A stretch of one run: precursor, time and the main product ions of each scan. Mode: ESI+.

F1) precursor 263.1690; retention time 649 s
109.064: 100.0% / 151.076: 64.4% / 109.072: 34.2% / 151.071: 27.0% / 123.080: 24.1% / 107.086: 22.3% / 137.062: 22.0% / 249.147: 18.7% / 165.096: 18.6% / 234.136: 15.7% / 248.117: 15.7% / 263.168: 13.7% / 233.101: 13.4% / 221.121: 12.1%

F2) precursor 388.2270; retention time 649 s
249.258: 100.0% / 149.023: 79.1% / 183.064: 75.0% / 154.089: 65.3% / 243.044: 56.9% / 159.130: 52.8% / 241.207: 50.0% / 266.105: 47.2% / 371.190: 43.1% / 243.213: 41.7% / 370.260: 37.5% / 163.154: 33.3% / 218.133: 33.3% / 329.197: 33.3%

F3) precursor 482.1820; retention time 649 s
298.174: 100.0% / 160.109: 95.8% / 133.087: 76.3% / 242.186: 75.8% / 290.211: 73.7% / 420.317: 70.5% / 400.227: 67.4% / 344.123: 61.0% / 261.144: 60.0% / 441.297: 56.8% / 89.059: 49.5% / 160.120: 48.4% / 242.125: 47.4% / 241.130: 45.2%

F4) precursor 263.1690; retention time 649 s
109.065: 100.0% / 263.166: 28.2% / 109.072: 27.7% / 123.081: 20.2% / 151.076: 19.8% / 235.138: 19.6% / 137.055: 16.6% / 124.089: 14.5% / 178.079: 13.3% / 249.063: 13.2% / 119.091: 12.7% / 117.074: 12.0% / 119.081: 11.9% / 105.067: 11.3%

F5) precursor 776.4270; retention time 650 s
776.434: 100.0% / 419.227: 5.4% / 724.462: 3.8% / 667.245: 3.6% / 470.246: 3.5% / 762.255: 3.4% / 649.427: 3.1% / 695.370: 2.9% / 133.095: 2.7% / 132.069: 2.3% / 534.636: 2.3% / 654.793: 2.3% / 691.384: 2.1% / 502.795: 2.1%

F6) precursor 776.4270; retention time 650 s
656.757: 100.0% / 261.168: 89.5% / 646.425: 87.7% / 590.374: 73.7% / 718.763: 70.2% / 322.269: 68.5% / 693.383: 66.7% / 762.957: 66.7% / 711.397: 63.2% / 548.268: 57.9% / 167.115: 52.6% / 742.524: 52.6% / 105.072: 49.1% / 732.544: 49.1%

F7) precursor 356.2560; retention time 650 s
175.158: 100.0% / 258.119: 98.3% / 257.161: 83.0% / 166.879: 77.9% / 69.074: 72.9% / 275.215: 59.3% / 280.101: 59.3% / 135.116: 50.8% / 142.963: 50.8% / 315.127: 50.8% / 82.071: 45.7% / 352.122: 42.4% / 136.038: 40.7% / 81.071: 37.3%

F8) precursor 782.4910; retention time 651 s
782.497: 100.0% / 241.131: 9.8% / 385.179: 9.1% / 742.459: 7.2% / 740.457: 4.6% / 529.343: 4.2% / 620.423: 4.2% / 774.481: 4.2% / 682.338: 4.0% / 629.147: 3.9% / 640.224: 3.9% / 663.401: 3.9% / 244.138: 3.8% / 442.253: 3.8%

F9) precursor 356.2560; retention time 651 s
174.086: 100.0% / 212.063: 62.4% / 313.249: 51.6% / 320.334: 44.1% / 348.129: 39.8% / 267.125: 32.2% / 157.101: 31.2% / 202.011: 30.1% / 140.990: 29.0% / 179.053: 28.0% / 191.034: 28.0% / 230.099: 28.0% / 175.078: 26.9% / 328.181: 26.9%

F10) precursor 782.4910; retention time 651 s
782.486: 100.0% / 688.396: 13.7% / 741.369: 8.7% / 730.140: 7.0% / 133.097: 6.3% / 184.074: 6.3% / 780.664: 6.1% / 691.338: 5.9% / 721.430: 5.7% / 156.108: 5.0% / 583.205: 5.0% / 662.404: 5.0% / 403.237: 4.7% / 601.100: 4.7%

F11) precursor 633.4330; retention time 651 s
252.174: 100.0% / 329.198: 88.6% / 615.554: 73.4% / 535.294: 63.3% / 575.427: 62.0% / 216.141: 54.4% / 541.305: 50.6% / 311.269: 48.1% / 534.290: 48.1% / 105.067: 45.6% / 147.087: 45.6% / 575.339: 44.3% / 52.035: 41.8% / 553.314: 38.0%

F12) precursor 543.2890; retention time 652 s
379.158: 100.0% / 379.175: 86.5% / 543.288: 48.9% / 380.164: 31.6% / 420.207: 20.4% / 397.169: 12.5% / 265.105: 11.3% / 261.224: 10.5% / 319.272: 10.1% / 207.067: 9.1% / 420.180: 7.6% / 317.256: 7.4% / 265.121: 6.8% / 401.164: 6.6%

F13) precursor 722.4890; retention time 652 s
722.482: 100.0% / 688.370: 9.9% / 678.340: 9.5% / 581.317: 8.7% / 184.074: 8.3% / 583.023: 7.8% / 664.355: 7.7% / 673.597: 7.6% / 441.350: 7.3% / 183.060: 7.1% / 293.162: 6.9% / 582.437: 6.4% / 372.183: 6.0% / 453.126: 5.8%

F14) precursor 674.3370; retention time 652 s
105.070: 100.0% / 632.361: 98.3% / 595.318: 98.1% / 293.195: 92.4% / 631.353: 83.4% / 521.303: 82.0% / 215.148: 76.0% / 488.399: 76.0% / 657.407: 74.5% / 644.373: 67.0% / 187.042: 64.0% / 587.379: 59.6% / 461.296: 58.1% / 436.210: 56.6%

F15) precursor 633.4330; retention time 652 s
524.324: 100.0% / 338.182: 73.2% / 105.072: 71.3% / 355.283: 62.0% / 226.999: 60.6% / 107.091: 55.0% / 327.263: 55.0% / 105.067: 54.0% / 102.065: 49.3% / 453.287: 47.9% / 329.202: 46.5% / 336.263: 46.5% / 482.791: 46.5% / 600.806: 46.5%

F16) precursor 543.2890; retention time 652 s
379.163: 100.0% / 379.175: 31.8% / 265.108: 15.9% / 420.191: 13.7% / 380.182: 11.5% / 380.164: 9.4% / 319.269: 6.6% / 502.238: 5.7% / 375.693: 5.6% / 421.210: 4.9% / 327.256: 4.6% / 149.016: 4.1% / 207.068: 4.1% / 373.354: 3.9%

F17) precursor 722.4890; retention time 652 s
722.486: 100.0% / 582.436: 16.4% / 171.147: 13.8% / 142.036: 10.8% / 512.306: 9.4% / 689.395: 8.7% / 582.339: 8.1% / 582.416: 7.4% / 688.862: 7.4% / 688.369: 7.2% / 363.166: 7.1% / 227.134: 6.9% / 597.363: 6.5% / 249.999: 6.2%

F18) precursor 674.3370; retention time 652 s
674.332: 100.0% / 631.372: 85.3% / 608.845: 63.5% / 533.374: 56.8% / 652.827: 46.9% / 105.069: 34.8% / 631.349: 31.4% / 456.151: 28.2% / 483.374: 27.1% / 533.422: 25.4% / 385.175: 25.0% / 571.382: 24.3% / 632.352: 24.3% / 544.209: 23.7%

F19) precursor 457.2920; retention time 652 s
399.312: 100.0% / 399.299: 66.6% / 450.008: 23.3% / 170.130: 20.6%

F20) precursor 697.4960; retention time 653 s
157.123: 100.0% / 99.082: 26.2% / 115.079: 15.2% / 159.145: 14.9% / 198.147: 14.8% / 679.425: 14.3% / 117.087: 12.6% / 683.058: 11.2% / 608.330: 10.8% / 401.161: 10.4% / 657.261: 9.3% / 356.710: 9.0% / 530.298: 8.6% / 583.662: 8.4%

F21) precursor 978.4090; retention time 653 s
978.399: 100.0% / 291.229: 2.3% / 247.146: 2.0% / 305.209: 1.7% / 687.969: 1.6% / 131.069: 1.6% / 961.669: 1.4% / 668.262: 1.4% / 926.380: 1.3% / 812.429: 1.3% / 753.612: 1.2% / 910.155: 1.1% / 637.382: 1.1% / 815.874: 1.0%

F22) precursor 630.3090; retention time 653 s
105.070: 100.0% / 630.310: 96.1% / 533.384: 34.0% / 347.697: 29.9% / 545.828: 29.9% / 374.988: 20.4% / 193.160: 19.5% / 309.196: 19.5% / 349.264: 19.0% / 613.419: 18.1% / 199.130: 17.7% / 561.248: 17.7% / 205.115: 16.3% / 603.031: 16.3%

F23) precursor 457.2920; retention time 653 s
399.312: 100.0% / 431.143: 23.7% / 399.294: 22.4%

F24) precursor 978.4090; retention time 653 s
978.402: 100.0% / 929.045: 3.6% / 131.071: 2.7% / 887.778: 1.9% / 854.489: 1.9% / 961.839: 1.8% / 875.520: 1.5% / 464.880: 1.3% / 926.383: 1.2% / 748.502: 1.2% / 625.237: 1.2% / 763.326: 1.0% / 353.961: 1.0% / 971.245: 0.9%

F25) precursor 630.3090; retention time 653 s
133.086: 100.0% / 179.113: 95.5% / 494.321: 69.7% / 359.180: 62.1% / 177.116: 60.6% / 366.196: 59.1% / 385.176: 59.1% / 435.238: 56.1% / 470.449: 54.6% / 252.164: 51.5% / 515.176: 50.0% / 167.120: 48.5% / 236.161: 48.5% / 395.080: 45.4%

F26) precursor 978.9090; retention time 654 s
978.898: 100.0% / 558.415: 3.3% / 133.093: 3.2% / 807.419: 2.8% / 131.077: 2.7% / 779.408: 2.6% / 700.412: 2.1% / 946.467: 2.1% / 875.516: 1.9% / 89.049: 1.7% / 794.188: 1.5% / 913.538: 1.5% / 753.626: 1.5% / 485.301: 1.4%

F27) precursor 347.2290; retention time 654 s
193.125: 100.0% / 193.114: 26.7% / 83.087: 10.2% / 109.065: 7.1% / 121.107: 6.4% / 301.258: 5.7% / 265.138: 5.3% / 179.142: 5.2% / 162.106: 4.9% / 135.120: 4.7% / 137.100: 4.5% / 81.070: 4.2% / 69.069: 3.9% / 213.166: 3.9%

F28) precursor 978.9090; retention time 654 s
978.906: 100.0% / 972.026: 14.8% / 890.734: 12.2% / 964.260: 9.2% / 363.234: 8.7% / 87.051: 7.6% / 962.271: 7.6% / 934.472: 6.7% / 960.412: 6.4% / 131.075: 5.8% / 633.436: 5.8% / 735.133: 5.7% / 961.624: 5.7% / 843.066: 5.5%

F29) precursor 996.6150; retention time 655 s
996.620: 100.0% / 908.246: 18.7% / 979.562: 17.7% / 177.112: 17.6% / 133.086: 13.0% / 980.580: 11.7% / 875.502: 9.4% / 329.206: 9.0% / 373.219: 8.9% / 966.967: 8.1% / 133.080: 6.6% / 654.394: 6.5% / 325.166: 6.4% / 796.109: 5.7%

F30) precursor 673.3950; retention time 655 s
580.410: 100.0% / 591.069: 80.8% / 579.931: 76.8% / 574.405: 58.9% / 614.290: 56.2% / 571.164: 54.8% / 644.832: 46.6% / 651.396: 46.6% / 398.310: 45.2% / 465.134: 43.8% / 157.051: 42.5% / 316.287: 42.5% / 591.115: 42.5% / 483.738: 39.7%

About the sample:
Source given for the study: cover crops
Preparation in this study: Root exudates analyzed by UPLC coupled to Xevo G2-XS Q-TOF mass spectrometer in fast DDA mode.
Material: root exudate
Study: CoverCrop RootExudates LCMS/MS DDA
Keywords: cover crops
